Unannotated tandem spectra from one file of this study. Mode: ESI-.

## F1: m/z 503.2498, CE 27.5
57.0332 6
59.0125 67
71.0125 70
73.0282 31
78.9577 7
83.0124 8
85.0282 27
89.0232 63
95.0126 9
99.0076 100
101.0232 29
113.0233 51
119.0339 10
131.0341 15
149.0446 75
152.9948 9
161.0244 8
161.0447 30
191.0555 55
233.0667 18
293.0888 7
503.2527 42

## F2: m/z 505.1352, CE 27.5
59.0125 17
71.0126 10
101.0233 6
108.0206 29
119.0492 16
123.0441 17
132.0207 9
134.0365 9
145.0287 5
152.0106 64
160.0157 34
161.0235 7
163.0393 10
167.0342 100
175.0393 41
193.0500 9
323.0771 13
327.0721 5
329.1399 7
337.0929 53
338.0972 5
505.1345 6

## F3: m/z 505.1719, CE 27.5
59.0125 2
89.0384 2
105.0335 4
133.0285 9
177.0185 100
178.0218 5
505.1716 10

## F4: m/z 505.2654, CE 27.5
55.0176 6
57.0332 4
59.0125 46
71.0125 64
72.9918 4
73.0282 28
83.0126 11
85.0282 32
87.0075 3
89.0232 17
95.0127 6
99.0076 22
101.0232 48
113.0233 27
131.0341 3
149.0446 2
159.0289 5
161.0447 17
191.0545 3
373.2231 28
374.2262 4
505.2657 100

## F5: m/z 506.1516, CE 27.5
59.0125 6
61.9870 100
71.0126 3
101.0233 2
145.0287 2

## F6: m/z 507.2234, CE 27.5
59.0125 22
71.0126 11
73.0281 4
83.0126 3
85.0282 6
89.0231 5
93.0334 18
99.0076 2
101.0231 7
113.0233 4
123.0803 3
136.0158 2
137.0234 46
138.0265 2
163.1125 3
189.1281 4
213.1492 18
281.0675 3
375.2022 25
376.2058 3
447.2605 2
507.2287 100

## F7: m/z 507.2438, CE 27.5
59.0125 18
61.9872 4
71.0125 14
72.9917 4
73.0281 8
75.0074 72
85.0281 3
101.0234 5
113.0232 4
131.0341 3
133.0283 3
135.0440 4
145.0283 3
177.0184 34
183.1381 4
195.1381 5
209.1538 5
213.1488 24
227.1648 9
237.1495 7
255.1597 8
507.2440 100

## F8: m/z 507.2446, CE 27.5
59.0125 100
71.0125 59
73.0282 15
83.0126 6
85.0283 18
89.0232 42
95.0127 6
99.0076 13
101.0232 36
113.0232 27
119.0338 18
119.0491 23
131.0341 12
135.0444 9
145.0286 8
149.0443 11
161.0235 9
163.0392 14
179.0552 14
191.0560 13
233.0667 12
447.2192 19

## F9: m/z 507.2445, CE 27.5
59.0125 26
71.0126 13
72.9917 2
73.0282 6
83.0126 2
85.0283 7
87.0074 2
89.0230 3
93.0334 5
95.0122 1
99.0077 4
101.0233 8
113.0234 4
137.0235 12
195.1382 2
213.1491 32
214.1523 2
357.1923 3
375.2024 49
376.2061 5
447.2608 3
507.2434 100

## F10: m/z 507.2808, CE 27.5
59.0125 43
71.0125 11
73.0283 5
83.0125 3
85.0282 6
89.0231 2
99.0074 2
101.0233 10
107.0492 3
111.0076 4
113.0233 7
139.0027 4
140.0106 3
151.0029 3
181.0131 2
183.1019 2
271.0255 3
331.0461 12
332.0511 3
447.2614 5
489.2708 4
507.2808 100

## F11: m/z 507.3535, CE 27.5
55.0176 4
57.0332 4
59.0125 23
71.0125 54
72.9919 2
73.0282 16
83.0126 7
85.0282 28
87.0076 3
89.0232 9
95.0127 4
99.0076 7
101.0233 32
111.0076 3
113.0234 21
119.0338 3
143.0342 2
159.0289 5
161.0447 19
211.1333 2
345.3008 8
507.3541 100

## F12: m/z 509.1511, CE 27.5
59.0126 21
71.0125 100
72.9854 8
72.9919 37
87.0075 33
96.9592 16
115.0026 23
129.0182 15
147.0290 65
192.0097 7
215.2469 8

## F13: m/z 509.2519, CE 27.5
59.0125 5
61.9870 13
71.0125 5
78.9577 36
80.9640 5
97.0647 15
107.0491 30
110.9842 27
151.0390 10
167.0105 25
171.1017 19
183.1378 4
185.0213 7
193.1227 21
209.1176 4
211.1331 5
213.1491 29
225.1491 27
243.1602 12
341.2330 88
342.2361 11
509.2509 100

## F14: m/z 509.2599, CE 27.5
55.0177 3
57.0332 3
59.0125 26
71.0125 34
72.9918 3
73.0282 11
75.0073 2
83.0125 7
85.0283 17
87.0076 5
89.0232 12
95.0124 3
99.0076 10
101.0232 26
111.0076 6
113.0233 16
119.0340 3
145.0286 2
159.0292 3
161.0444 6
347.2077 13
509.2601 100

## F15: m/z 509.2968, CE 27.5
59.0125 100
71.0127 3
80.9640 4
137.0234 6
145.0285 3

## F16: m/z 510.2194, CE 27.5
59.0125 2
61.9870 100

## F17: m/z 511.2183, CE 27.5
61.9870 7
85.0279 2
108.0206 47
109.0284 72
110.0313 2
123.0078 2
152.0106 36
153.0185 47
154.0221 2
213.1487 4
343.2454 2
511.2173 100

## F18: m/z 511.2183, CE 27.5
85.0282 3
95.0126 2
108.0206 100
109.0286 37
121.0282 2
135.0079 3
139.0392 2
152.0106 67
153.0185 21
213.1490 5
511.2182 90

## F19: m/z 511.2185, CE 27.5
59.0125 5
61.9870 5
119.0492 81
120.0526 3
137.0233 2
145.0285 9
163.0392 100
164.0425 5
325.0925 6
349.1650 3

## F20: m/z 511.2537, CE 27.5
78.9578 2
123.0441 71
124.0473 2
153.0548 100
154.0581 5
225.1492 2
343.2489 8

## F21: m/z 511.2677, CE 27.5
59.0126 3
61.9870 2
78.9578 28
97.0648 2
99.0804 12
110.9842 21
125.0961 3
153.0548 2
167.0107 17
171.1019 17
175.1124 2
185.0214 8
193.1229 20
209.1183 4
211.1329 5
225.1491 29
226.1525 3
243.1597 12
293.2119 3
343.2489 100
344.2527 12
511.2679 82

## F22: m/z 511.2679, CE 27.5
59.0125 3
61.9870 2
69.0333 2
78.9578 33
83.0489 2
99.0803 11
110.9841 26
121.1012 2
125.0961 3
137.0962 2
167.0107 24
171.1018 31
185.0214 9
193.1228 19
209.1177 4
211.1341 6
225.1490 27
243.1598 10
293.2124 4
343.2488 96
344.2522 14
511.2676 100

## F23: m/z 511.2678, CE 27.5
59.0125 4
61.9872 3
78.9578 31
99.0804 10
110.9842 25
121.1011 3
125.0961 2
137.0960 2
167.0107 21
171.1018 35
172.1056 2
185.0214 8
193.1228 18
211.1333 6
225.1492 25
226.1523 2
243.1600 10
293.2119 2
343.2488 96
344.2524 11
511.2678 100

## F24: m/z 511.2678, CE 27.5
59.0125 4
61.9872 3
78.9578 31
99.0804 10
110.9842 25
121.1011 3
125.0961 2
137.0960 2
167.0107 21
171.1018 35
172.1056 2
185.0214 8
193.1228 18
211.1333 6
225.1492 25
226.1523 2
243.1600 10
293.2119 2
343.2488 96
344.2524 11
511.2678 100

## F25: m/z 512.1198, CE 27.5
61.9870 3
101.0233 2
117.0335 10
119.0491 4
132.0445 3
145.0286 43
146.0319 2
159.0317 16
160.0395 100
161.0430 6
163.0392 4
204.0298 4
307.0824 20
322.0931 4
468.1299 12
512.1199 20

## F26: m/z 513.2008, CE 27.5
59.0125 4
61.9870 11
71.0125 10
78.9846 5
79.9560 8
80.9639 61
85.0282 4
87.0075 3
94.9796 16
101.0232 3
122.9747 5
125.0233 4
134.9748 4
148.9904 6
152.9853 7
164.9854 12
206.9965 3
213.1488 3
219.1386 9
225.0070 19
299.0445 3
513.2004 100

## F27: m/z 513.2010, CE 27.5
59.0125 5
61.9870 13
71.0125 9
78.9846 5
79.9560 9
80.9639 57
85.0282 4
87.0076 3
94.9797 14
101.0232 5
106.9797 3
122.9747 3
134.9747 5
139.0393 3
148.9907 5
152.9853 6
164.9853 11
206.9968 3
213.1490 2
225.0069 15
299.0439 3
513.2009 100

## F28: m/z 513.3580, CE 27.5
59.0125 4
61.9873 1
78.9579 1
111.8886 1
141.0546 1
185.0458 1
260.9329 1
277.2166 1
430.4614 1
453.3356 5
513.3582 100

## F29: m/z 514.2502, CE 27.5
61.9870 100

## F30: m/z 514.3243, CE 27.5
61.9870 100

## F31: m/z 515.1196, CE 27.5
59.0126 2
61.9870 4
89.0384 2
105.0334 4
133.0285 8
134.0368 2
177.0185 100
178.0219 5
339.0717 4
515.1208 7

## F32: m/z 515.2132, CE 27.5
55.0176 4
57.0330 2
59.0125 8
71.0126 11
73.0282 17
83.0126 59
85.0284 5
89.0233 4
99.0076 12
101.0233 48
113.0232 3
123.0808 5
127.0027 33
137.0963 2
161.0443 3
163.1119 5
189.1278 8
207.1388 6
285.0398 4
300.0286 2
340.0463 6
515.2134 100

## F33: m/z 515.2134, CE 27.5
55.0176 6
57.0332 3
59.0125 26
71.0125 20
73.0283 11
81.0334 10
83.0126 73
85.0281 6
87.0440 15
89.0232 8
93.0335 2
97.0283 7
99.0076 17
99.0439 9
101.0232 69
111.0438 3
113.0235 7
119.0340 3
125.0234 20
127.0027 33
143.0337 4
515.2136 100

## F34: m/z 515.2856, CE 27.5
59.0125 67
61.9868 4
71.0125 6
78.9575 3
101.0232 3
111.0805 4
113.0232 6
123.0803 3
125.0956 3
145.0284 3
152.9950 3
171.1017 3
195.1389 5
223.1332 4
275.2010 9
293.2122 100
294.2146 11
407.2939 4
409.3135 4
453.3000 12
471.3098 10
497.2897 3

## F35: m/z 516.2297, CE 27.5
59.0125 7
61.9870 100
71.0125 5
72.9918 8
83.0126 3
85.0281 4
89.0233 2
101.0231 4
113.0233 5
134.0367 2
135.0444 4
145.0285 4
461.1674 7

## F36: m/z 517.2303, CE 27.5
59.0125 84
71.0125 36
73.0282 17
83.0126 52
85.0282 12
89.0231 23
99.0075 15
101.0232 58
113.0232 18
125.0233 11
127.0026 25
146.0363 14
160.0157 36
164.0468 10
175.0394 40
177.0185 34
178.0216 20
179.0230 11
179.0704 14
337.0925 31
455.3166 16
517.2285 100

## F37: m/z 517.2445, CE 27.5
59.0125 5
117.0335 27
119.0492 7
121.0285 5
145.0286 100
146.0320 5
163.0392 7
265.0713 3
401.0875 3
517.2450 48

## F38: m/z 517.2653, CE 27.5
59.0125 100
71.0126 5
73.0283 2
89.0232 2
101.0232 4
113.0234 4
397.2234 6
415.2343 7
437.3054 6
455.3171 9
457.2452 3

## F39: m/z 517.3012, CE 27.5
59.0125 100
61.9870 6
71.0126 7
89.0231 12
101.0231 4
113.0230 4
119.0340 5
179.0558 4
183.1385 2
195.1386 3
213.1490 25
437.3069 2
473.3286 4
499.3084 2

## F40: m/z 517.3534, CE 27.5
59.0125 100
78.9578 21
96.9684 3
152.9949 44
171.0063 2
431.2203 9
473.3279 2

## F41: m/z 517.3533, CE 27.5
59.0125 100
78.9578 15
152.9950 24
431.2203 11
457.3328 3

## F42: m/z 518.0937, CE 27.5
59.0125 24
71.0126 20
83.0125 16
89.0231 17
99.0075 29
101.0232 18
113.0233 23
125.0234 25
133.0285 43
137.0234 15
151.0027 44
177.0186 25
178.9978 22
191.0552 15
205.0133 16
232.0247 50
284.0326 32
297.0404 19
301.0347 15
324.0511 100
342.0617 94
518.0964 20

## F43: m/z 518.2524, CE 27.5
59.0125 2
78.9578 48
96.9685 6
152.9950 100
171.0056 4
431.2202 20
432.2238 3
518.2526 3

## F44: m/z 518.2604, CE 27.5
59.0126 4
61.9870 100
69.9226 2
293.2117 2
455.2651 16
456.2651 2
485.3294 3
486.3296 4

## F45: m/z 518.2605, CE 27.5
59.0125 2
61.9870 100
291.1964 4

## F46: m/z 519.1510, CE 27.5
59.0125 13
61.9870 5
71.0126 5
91.0541 4
93.0333 7
105.0334 8
119.0491 6
121.0285 14
123.0442 6
145.0287 5
147.0443 95
148.0473 4
149.0236 11
151.0392 9
161.0235 4
165.0185 4
177.0185 4
179.0342 100
180.0377 5
191.0345 6
209.0449 18
357.0976 9

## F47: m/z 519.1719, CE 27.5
59.0125 47
71.0126 47
85.0286 12
87.0073 11
89.0232 39
101.0231 30
107.0492 88
113.0233 26
119.0338 13
133.0647 12
134.0361 10
151.0759 18
160.0155 17
161.0447 11
175.0394 26
177.0549 10
179.0549 21
193.0498 23
195.0658 15
221.0657 10
285.0396 11
519.1715 100

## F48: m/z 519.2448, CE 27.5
59.0125 39
61.9870 4
71.0125 46
72.9919 6
73.0282 17
83.0124 5
85.0282 14
89.0232 30
99.0076 24
101.0232 28
113.0233 23
119.0339 8
119.0490 5
145.0285 19
149.0446 8
161.0445 10
191.0559 5
225.1495 10
307.0823 6
387.2025 39
388.2052 5
519.2455 100

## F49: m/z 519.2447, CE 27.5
59.0125 43
71.0125 44
73.0282 15
83.0127 6
85.0282 16
87.0075 5
89.0232 39
95.0128 5
99.0075 43
101.0233 23
113.0232 26
118.9797 6
119.0339 8
119.0485 6
131.0338 6
149.0446 22
161.0449 10
191.0554 13
225.1490 6
233.0661 5
387.2024 32
519.2449 100

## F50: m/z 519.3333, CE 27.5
57.0333 5
59.0125 31
61.9870 3
71.0125 8
71.0491 3
73.0283 6
85.0283 4
89.0232 5
101.0232 5
113.0232 4
213.1493 8
373.2882 5
407.2970 3
427.3245 3
439.3228 14
457.3328 17
458.3395 3
475.3422 22
476.3471 3
501.3237 19
502.3271 4
519.3342 100

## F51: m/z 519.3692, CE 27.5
59.0125 100
78.9578 35
96.9684 4
152.9949 68
153.9983 8
171.0060 3
333.2439 3
432.2231 9
459.3496 2

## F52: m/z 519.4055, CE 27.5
59.0125 100

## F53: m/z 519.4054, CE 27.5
59.0125 100
78.9577 3

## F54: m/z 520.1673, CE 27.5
59.0125 3
61.9870 100
71.0125 2

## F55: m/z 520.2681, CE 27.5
59.0125 2
78.9578 45
96.9685 6
152.9950 100
171.0060 3
433.2361 22
434.2395 3
520.2671 4

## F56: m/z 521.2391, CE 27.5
119.0491 100
120.0525 4
163.0392 79
164.0425 5

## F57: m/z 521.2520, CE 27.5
57.0332 5
59.0125 5
78.9578 27
96.9687 2
113.0961 22
152.9950 41
167.1067 4
171.0054 3
179.1068 3
195.1388 3
227.0324 6
245.0432 2
249.2226 3
293.2124 100
294.2156 11
521.2520 80

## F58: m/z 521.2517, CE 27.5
57.0332 5
59.0125 3
61.9871 2
78.9578 29
96.9684 2
113.0961 23
139.1118 2
152.9949 42
167.1071 4
171.0054 2
179.1071 3
195.1385 4
227.0325 6
249.2218 4
293.2123 100
294.2156 11
521.2520 73

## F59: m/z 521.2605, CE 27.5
59.0125 44
61.9870 5
71.0125 43
72.9918 3
73.0282 21
85.0282 15
87.0075 3
89.0232 40
95.0126 5
99.0076 79
101.0232 17
113.0233 29
119.0340 7
131.0339 8
149.0446 22
153.0910 4
161.0447 11
191.0555 20
233.0667 6
359.1054 4
389.2169 6
521.2573 100

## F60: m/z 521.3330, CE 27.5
55.0176 3
57.0332 4
59.0125 32
61.9870 16
71.0125 41
72.9917 3
73.0282 10
83.0127 5
85.0282 17
89.0232 16
95.0126 4
99.0077 5
101.0232 24
113.0233 15
119.0340 7
134.0363 4
137.0231 3
161.0447 7
193.0498 8
359.2801 25
360.2849 3
521.3331 100

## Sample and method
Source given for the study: Catalpa ovata
Mass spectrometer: Q Exactive
Data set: Reference metabolome of Catalpa ovata, several tissues, redundant spectra removed
